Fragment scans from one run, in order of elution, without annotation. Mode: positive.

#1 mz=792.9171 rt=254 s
532.2938;9.2 | 516.2934;12.0 | 499.2932;12.3 | 498.2874;10.2 | 482.2675;9.3 | 481.2787;43.8 | 480.2780;100.0 | 463.2731;14.6 | 462.2677;25.7 | 126.0253;11.1

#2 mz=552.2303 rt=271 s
552.2266;100.0 | 537.2278;11.0 | 536.2347;14.7 | 534.2493;19.3 | 534.2087;15.0 | 500.2336;9.6 | 496.2661;10.4 | 225.1596;10.8 | 215.1494;8.9 | 159.1193;12.2

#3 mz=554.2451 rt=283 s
554.2455;100.0 | 537.2355;12.7 | 536.2445;24.6 | 518.2242;16.6 | 501.2127;6.2 | 355.2667;5.2 | 337.2556;7.6 | 321.2302;5.5 | 154.9595;6.6 | 145.1027;5.3

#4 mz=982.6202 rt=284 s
516.2946;32.2 | 500.2896;13.9 | 499.2944;30.1 | 498.2851;54.8 | 481.2784;26.2 | 480.2768;71.1 | 463.2713;38.2 | 462.2669;100.0 | 426.2657;7.9 | 337.2513;8.9

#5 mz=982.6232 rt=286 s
517.3015;10.4 | 516.2954;62.5 | 500.2864;11.0 | 499.2902;27.0 | 498.2876;97.9 | 482.2782;17.4 | 481.2777;45.9 | 480.2751;94.2 | 463.2675;33.9 | 462.2654;100.0

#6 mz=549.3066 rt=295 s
416.3221;39.0 | 415.3164;100.0 | 398.3091;28.6 | 397.3081;73.8 | 379.2968;23.2 | 294.1751;18.7 | 281.2224;27.4 | 253.1956;47.8 | 208.0746;18.0 | 136.1283;18.4

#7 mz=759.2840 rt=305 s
759.2870;23.7 | 754.4335;15.7 | 584.2567;42.8 | 583.2530;100.0 | 475.1773;22.8 | 462.2692;17.5 | 411.2320;16.0 | 406.0844;15.7 | 335.2643;15.5 | 299.1443;35.0

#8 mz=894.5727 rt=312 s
774.3665;13.6 | 626.2999;15.7 | 500.3034;15.3 | 482.2833;21.6 | 466.2839;20.6 | 465.2886;28.9 | 464.2836;100.0 | 404.2357;14.9 | 297.1520;13.6 | 217.1159;17.7

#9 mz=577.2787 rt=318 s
577.2756;100.0 | 562.3194;22.7 | 561.3029;20.7 | 544.2999;31.8 | 542.3022;24.5 | 522.3228;35.3 | 521.3043;18.5 | 498.4112;20.3 | 421.2736;16.0 | 390.3059;19.9

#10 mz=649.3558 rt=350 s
647.3220;41.9 | 576.1892;21.6 | 574.3007;26.4 | 573.2755;45.2 | 473.3209;100.0 | 454.1981;21.3 | 379.2710;25.8 | 199.0323;22.9 | 189.1676;21.9 | 118.9716;28.4

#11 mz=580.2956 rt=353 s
580.2975;100.0 | 578.2790;10.5 | 562.2881;15.7 | 503.3847;11.5 | 437.7347;10.5 | 173.1327;9.6 | 163.1567;10.5 | 139.0449;9.6 | 118.0930;9.3 | 109.0685;10.5

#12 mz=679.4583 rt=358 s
679.4616;100.0 | 517.7581;15.6 | 397.1730;16.1 | 396.1160;15.0 | 388.2155;15.2 | 353.2166;15.6 | 349.2045;20.0 | 221.0032;16.1 | 126.9785;14.8 | 118.0930;15.0

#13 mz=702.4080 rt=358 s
475.2578;18.1 | 474.2557;36.5 | 449.9844;22.5 | 431.3151;20.0 | 402.2430;25.6 | 334.1889;25.8 | 333.2229;20.6 | 333.1795;100.0 | 287.1732;38.2 | 229.1599;41.6

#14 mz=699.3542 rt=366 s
699.3521;100.0 | 583.3636;12.2 | 549.0928;12.6 | 504.5804;12.4 | 474.2590;13.5 | 448.0757;11.9 | 365.2229;12.4 | 333.1781;51.1 | 323.1925;13.3 | 176.0717;12.8

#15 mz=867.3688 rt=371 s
665.3207;4.0 | 455.1693;18.5 | 454.2515;4.0 | 454.1681;28.4 | 453.1667;100.0 | 452.4162;4.0 | 419.0974;4.4 | 410.2689;4.0 | 359.2040;4.7 | 319.2239;4.0

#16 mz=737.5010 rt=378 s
737.4976;100.0 | 599.1791;19.0 | 499.2144;14.5 | 481.2296;19.3 | 477.1848;14.3 | 437.2898;15.0 | 396.3294;13.6 | 165.1351;16.8 | 133.0865;14.7 | 110.0735;13.8

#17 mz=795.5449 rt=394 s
795.5465;100.0 | 758.6553;15.6 | 619.2714;14.2 | 478.2991;15.0 | 354.0842;15.6 | 243.0615;14.0 | 230.1203;15.0 | 220.1325;13.5 | 159.0744;13.7 | 104.1112;13.5

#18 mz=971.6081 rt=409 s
947.5180;8.1 | 520.3394;8.2 | 518.3164;46.5 | 497.3518;17.5 | 496.3419;100.0 | 472.3659;8.9 | 459.2156;8.7 | 340.1925;8.1 | 217.9319;9.6 | 104.1177;10.2

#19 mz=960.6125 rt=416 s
522.3466;12.1 | 482.3079;11.4 | 481.3109;26.7 | 480.3073;100.0 | 463.3026;7.7 | 462.2959;29.8 | 419.2546;6.7 | 340.2946;13.1 | 339.2904;31.8 | 184.0750;7.2

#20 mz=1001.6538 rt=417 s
544.3339;11.2 | 524.3566;8.8 | 524.2737;5.8 | 523.3542;39.6 | 522.3539;100.0 | 518.3169;5.8 | 504.3432;6.6 | 480.3021;4.6 | 184.0780;5.7 | 104.1130;8.2

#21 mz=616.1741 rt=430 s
616.1735;100.0 | 558.1776;22.5 | 557.1655;35.0 | 532.3426;15.1 | 459.2425;14.7 | 293.2166;14.3 | 259.0977;14.3 | 227.2023;16.4 | 199.0200;14.9 | 173.1302;16.2

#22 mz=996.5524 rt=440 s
963.4500;14.2 | 898.3161;13.5 | 549.2994;37.3 | 548.2933;100.0 | 546.3535;50.1 | 544.3351;13.7 | 508.3252;16.2 | 471.2445;22.0 | 229.1230;13.9 | 218.0462;15.5

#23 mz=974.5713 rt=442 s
528.3179;16.4 | 527.3107;34.0 | 526.3105;100.0 | 524.3640;29.3 | 508.3035;56.4 | 421.2694;33.4 | 342.3066;32.1 | 341.3036;68.8 | 184.0798;25.9 | 106.0583;18.3

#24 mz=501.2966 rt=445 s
477.2292;3.7 | 470.7586;4.8 | 462.2660;11.6 | 461.2633;100.0 | 443.2528;25.0 | 341.3058;10.7 | 308.9579;3.2 | 267.2658;3.3 | 195.0070;9.7 | 120.9718;5.1

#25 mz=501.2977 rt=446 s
486.2908;5.4 | 462.2692;11.4 | 461.2633;100.0 | 443.2530;16.9 | 421.7676;4.0 | 409.1227;3.3 | 341.3020;15.9 | 221.0919;3.7 | 120.9741;7.0 | 85.0344;3.4

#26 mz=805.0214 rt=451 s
548.3578;9.1 | 547.3513;43.6 | 546.4382;13.7 | 546.3518;100.0 | 524.3685;14.4 | 488.2730;8.0 | 184.0760;11.6 | 142.0445;9.2 | 117.0949;9.3 | 104.1153;16.5

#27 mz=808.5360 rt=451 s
806.5619;8.6 | 580.2951;7.6 | 547.3535;23.4 | 546.3499;100.0 | 543.3554;9.8 | 524.3647;17.5 | 488.2816;6.9 | 487.2825;8.8 | 184.0716;18.6 | 104.1147;20.0

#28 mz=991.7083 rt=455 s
616.1744;9.6 | 572.3665;18.7 | 546.3506;14.9 | 525.4796;11.6 | 525.3726;40.9 | 524.3702;100.0 | 506.3628;9.5 | 296.1216;8.7 | 241.0757;8.4 | 104.1127;14.9

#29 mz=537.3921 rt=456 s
537.3912;100.0 | 376.2622;8.4 | 259.1052;8.5 | 258.1078;33.0 | 196.9807;9.8 | 184.0786;12.1 | 148.1279;9.3 | 143.0222;8.4 | 125.0059;16.1 | 104.1140;20.7

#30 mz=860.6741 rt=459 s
710.3433;15.6 | 539.3950;15.2 | 538.3990;42.7 | 537.3929;100.0 | 466.3246;14.4 | 464.2223;15.6 | 372.1285;16.7 | 349.2753;20.3 | 346.2620;15.6 | 345.2414;20.7

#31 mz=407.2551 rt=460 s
237.1293;11.2 | 218.9838;11.0 | 207.0410;11.8 | 199.0959;13.5 | 182.1076;12.2 | 169.0291;31.0 | 149.1364;14.7 | 131.9720;11.4 | 113.0061;100.0 | 85.1077;12.2

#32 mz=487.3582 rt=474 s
487.3567;100.0 | 363.2809;8.7 | 343.2238;9.0 | 329.2028;10.1 | 313.2678;8.6 | 303.0786;9.3 | 191.0340;7.3 | 175.0185;10.3 | 149.0028;7.6 | 110.1090;7.6

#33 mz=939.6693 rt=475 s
540.3932;6.8 | 539.3958;12.5 | 538.4674;2.8 | 538.3964;60.4 | 538.2806;5.3 | 537.3930;100.0 | 537.1642;3.6 | 535.1686;3.8 | 426.2664;7.0 | 425.2630;13.4

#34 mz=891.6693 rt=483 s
539.3913;12.0 | 538.3962;47.8 | 537.3925;100.0 | 493.6956;2.4 | 419.8464;2.4 | 400.7102;2.5 | 377.2701;3.1 | 374.9666;2.5 | 337.2725;4.5 | 227.0664;2.4

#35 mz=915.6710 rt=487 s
539.3967;35.2 | 538.3946;42.7 | 537.3959;100.0 | 509.2632;18.1 | 492.3903;17.3 | 476.5608;15.0 | 403.3036;20.0 | 401.3065;28.3 | 401.2699;41.7 | 164.9388;20.2

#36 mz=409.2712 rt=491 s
394.2469;11.1 | 253.0572;13.3 | 240.2339;12.0 | 193.1167;12.4 | 169.0304;63.7 | 150.9673;10.9 | 115.0180;19.0 | 113.0058;100.0 | 109.0707;11.7 | 108.0972;10.9

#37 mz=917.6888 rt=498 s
540.3421;8.2 | 539.3932;10.7 | 538.4003;25.4 | 537.3938;100.0 | 515.3100;3.0 | 403.2808;4.4 | 303.2313;2.8 | 172.1198;3.0 | 164.9400;3.3 | 123.0694;2.9

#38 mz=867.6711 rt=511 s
540.4009;4.3 | 540.3319;3.3 | 539.3948;14.8 | 538.4604;2.7 | 538.3976;48.4 | 537.3938;100.0 | 509.5998;2.4 | 457.4585;2.5 | 386.2720;3.2 | 350.2199;3.2

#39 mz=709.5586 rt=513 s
381.3112;4.1 | 380.2857;18.1 | 379.2811;100.0 | 354.2699;23.0 | 353.2664;91.0 | 352.2513;11.2 | 351.2503;32.8 | 350.2738;5.5 | 350.2188;5.0 | 349.2724;9.5

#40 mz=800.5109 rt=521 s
480.2761;77.3 | 463.2670;26.9 | 462.2684;90.6 | 373.2715;42.5 | 338.2581;23.4 | 337.2529;60.2 | 319.2425;25.7 | 303.2336;42.5 | 184.0777;74.5 | 126.0275;100.0

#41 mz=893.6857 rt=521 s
540.3900;5.2 | 539.3968;10.8 | 538.3925;47.7 | 538.3078;4.9 | 537.3903;100.0 | 379.3138;5.9 | 377.3029;5.7 | 377.2681;6.4 | 375.2739;5.0 | 343.3196;4.7

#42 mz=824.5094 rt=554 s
824.5115;48.1 | 699.4797;30.5 | 538.2822;68.3 | 521.2760;49.5 | 520.2677;100.0 | 503.2643;33.2 | 502.2576;71.7 | 484.2453;51.0 | 184.0754;36.5 | 148.0085;97.8

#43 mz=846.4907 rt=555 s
846.4918;100.0 | 773.7648;17.4 | 542.2471;38.8 | 538.3969;19.4 | 537.3921;27.0 | 437.3445;16.5 | 387.2999;16.5 | 383.2772;19.2 | 184.0771;43.1 | 107.0912;15.0

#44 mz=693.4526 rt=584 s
693.4528;100.0 | 691.4449;11.1 | 689.4269;14.2 | 506.3796;10.3 | 505.3463;11.1 | 437.2105;10.6 | 367.3226;12.6 | 351.2475;14.7 | 350.2661;10.7 | 225.1414;9.8

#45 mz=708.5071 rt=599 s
664.4595;22.0 | 663.4539;19.1 | 608.3953;25.6 | 607.4393;16.7 | 607.3941;40.9 | 551.3290;41.3 | 495.2678;26.9 | 371.1662;18.9 | 184.1082;20.9 | 184.0748;100.0

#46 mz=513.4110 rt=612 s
513.4084;100.0 | 469.3283;7.3 | 426.8065;7.3 | 309.2561;7.0 | 297.1457;10.3 | 284.1267;6.9 | 258.1884;7.9 | 186.9680;7.4 | 120.0909;8.3 | 64.9139;7.1

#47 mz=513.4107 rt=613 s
513.4154;100.0 | 442.2928;12.9 | 375.3137;13.5 | 320.2124;11.6 | 258.1804;12.7 | 251.8509;12.2 | 197.0369;11.8 | 151.0773;10.8 | 107.0891;12.0 | 104.9810;13.6

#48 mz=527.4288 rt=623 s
527.4241;100.0 | 443.3561;11.7 | 349.3020;12.6 | 331.2155;13.0 | 305.1315;16.0 | 293.1267;13.2 | 289.1110;13.9 | 221.1663;11.5 | 123.0453;11.5 | 87.0589;12.4

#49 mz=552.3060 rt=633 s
550.6287;27.9 | 529.3464;6.9 | 511.2984;9.3 | 406.3282;7.8 | 296.2603;7.2 | 213.0701;7.0 | 177.1252;6.6 | 160.9527;15.4 | 142.9435;100.0 | 91.0592;6.4

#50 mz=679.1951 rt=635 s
677.4572;17.7 | 677.4130;28.8 | 676.5294;16.9 | 675.9729;14.0 | 663.4635;19.1 | 631.4103;16.3 | 607.3823;15.2 | 495.2590;21.0 | 278.1341;13.4 | 142.9434;100.0

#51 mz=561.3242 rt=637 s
561.3235;100.0 | 559.5109;17.9 | 559.3776;20.9 | 516.3168;15.2 | 515.3181;20.2 | 445.3677;14.7 | 301.1412;14.9 | 261.1920;13.3 | 205.0868;13.3 | 87.0552;14.9

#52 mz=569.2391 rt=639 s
567.3881;14.4 | 567.2301;13.5 | 524.3556;18.2 | 498.2692;14.4 | 409.2552;14.8 | 342.7636;13.2 | 166.9223;15.7 | 164.9241;100.0 | 142.9442;19.3 | 93.0751;13.7

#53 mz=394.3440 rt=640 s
394.3432;100.0 | 355.1992;8.3 | 340.3095;10.7 | 322.2552;7.0 | 273.2753;7.4 | 184.1139;8.6 | 135.1028;6.7 | 134.1017;34.3 | 133.1025;8.3 | 93.0775;9.8

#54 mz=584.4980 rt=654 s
553.8496;16.7 | 537.5402;18.1 | 299.3054;21.4 | 283.2748;28.4 | 282.2781;82.9 | 265.2671;21.4 | 264.2665;100.0 | 252.2638;34.7 | 142.9391;16.0 | 97.1082;14.8

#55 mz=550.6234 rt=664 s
550.6281;22.1 | 385.1658;8.9 | 314.1825;24.3 | 313.2263;16.6 | 313.1795;100.0 | 313.1365;11.1 | 283.1779;9.0 | 262.2516;9.0 | 223.1322;10.6 | 148.9634;12.4

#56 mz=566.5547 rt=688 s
310.3053;31.8 | 284.3289;12.6 | 284.2944;21.9 | 282.2799;32.4 | 265.2754;15.1 | 264.2715;100.0 | 218.2235;14.3 | 144.9384;12.7 | 121.1042;12.4 | 97.1128;13.0

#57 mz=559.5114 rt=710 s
559.5140;35.5 | 557.4888;18.5 | 515.3134;19.4 | 283.2756;14.7 | 282.2786;17.2 | 265.2784;15.2 | 264.2693;100.0 | 252.2728;17.1 | 239.0950;14.7 | 184.8941;12.0

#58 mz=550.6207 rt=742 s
550.6220;100.0 | 530.3361;12.4 | 360.2157;11.3 | 357.1475;16.4 | 298.3514;12.9 | 287.8960;11.3 | 245.1028;12.0 | 230.9936;11.8 | 133.0695;11.2 | 101.0784;12.0

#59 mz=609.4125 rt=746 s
609.4109;100.0 | 607.4341;12.7 | 534.3425;12.3 | 520.5873;16.6 | 425.6574;12.3 | 396.8392;12.2 | 283.3191;12.0 | 282.3153;51.2 | 209.0788;12.3 | 158.0275;14.9

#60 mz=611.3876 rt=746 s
611.3920;43.1 | 609.6729;20.5 | 609.4099;100.0 | 608.6600;52.8 | 520.5693;16.5 | 283.3170;23.3 | 282.3164;17.1 | 233.9223;15.9 | 226.2490;15.6 | 87.0500;19.9

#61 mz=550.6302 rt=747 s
550.6315;100.0 | 401.2624;12.4 | 315.0313;11.8 | 282.2882;11.6 | 261.9966;11.0 | 243.0441;12.7 | 221.1179;12.0 | 184.8928;20.6 | 176.0677;12.5 | 97.1089;12.7

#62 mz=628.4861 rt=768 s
625.5283;9.3 | 562.4985;12.8 | 561.4995;47.8 | 561.4295;7.4 | 560.5687;11.9 | 560.4968;100.0 | 340.6570;7.8 | 261.0684;7.5 | 231.0128;8.1 | 176.0740;7.3

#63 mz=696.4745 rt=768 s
648.4796;12.8 | 562.4988;27.2 | 561.3259;13.0 | 560.4963;100.0 | 540.6746;12.4 | 504.9993;13.5 | 429.2781;11.9 | 345.1330;12.6 | 123.0468;12.6 | 80.9709;14.4

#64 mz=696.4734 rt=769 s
562.5004;19.9 | 561.5045;55.8 | 560.4988;100.0 | 459.1479;14.1 | 453.1702;15.7 | 312.2945;13.7 | 223.0383;13.4 | 148.9108;15.3 | 131.0356;13.9 | 97.0674;14.8

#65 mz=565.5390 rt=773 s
310.3037;9.6 | 301.2094;7.5 | 282.2798;24.8 | 265.2726;38.1 | 264.2683;100.0 | 253.2729;8.7 | 252.3115;7.4 | 252.2665;12.3 | 226.9505;14.8 | 211.2059;8.1

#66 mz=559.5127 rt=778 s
559.5110;100.0 | 556.8437;16.0 | 395.2224;11.6 | 256.9648;12.0 | 226.9514;14.0 | 216.9469;11.4 | 201.0442;13.4 | 135.0027;11.4 | 87.0550;13.2 | 80.9597;11.4

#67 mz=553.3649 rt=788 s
551.6333;19.6 | 550.6249;62.4 | 540.4021;16.1 | 539.3977;29.5 | 538.3951;67.5 | 537.4810;11.7 | 537.3928;100.0 | 313.1811;14.6 | 226.9555;13.3 | 135.0071;14.3

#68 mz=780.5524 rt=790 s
780.5457;60.1 | 721.4757;43.7 | 719.4511;20.3 | 466.2448;13.7 | 453.2749;17.2 | 436.8700;14.1 | 200.1291;15.7 | 185.0762;15.9 | 184.0768;100.0 | 146.9882;76.8

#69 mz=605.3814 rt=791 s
603.4541;8.4 | 539.3987;11.6 | 538.3944;26.6 | 537.3928;100.0 | 336.9311;7.6 | 282.3131;6.7 | 233.0754;6.4 | 226.9553;9.3 | 200.9489;18.7 | 171.1065;7.5

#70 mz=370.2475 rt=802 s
368.4422;14.0 | 268.2618;19.0 | 266.1882;11.3 | 262.8389;10.6 | 200.0169;10.6 | 192.8876;11.1 | 124.0913;100.0 | 109.1144;13.3 | 96.1004;11.5 | 88.9606;12.5

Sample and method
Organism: Mus musculus
MS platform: maXis
Sex: female
Extract: ethanol-water (9:1)
Health: healthy
Genotype: germ free
Method: extraction ethanol-water (9:1); C18 positive ESI
Project: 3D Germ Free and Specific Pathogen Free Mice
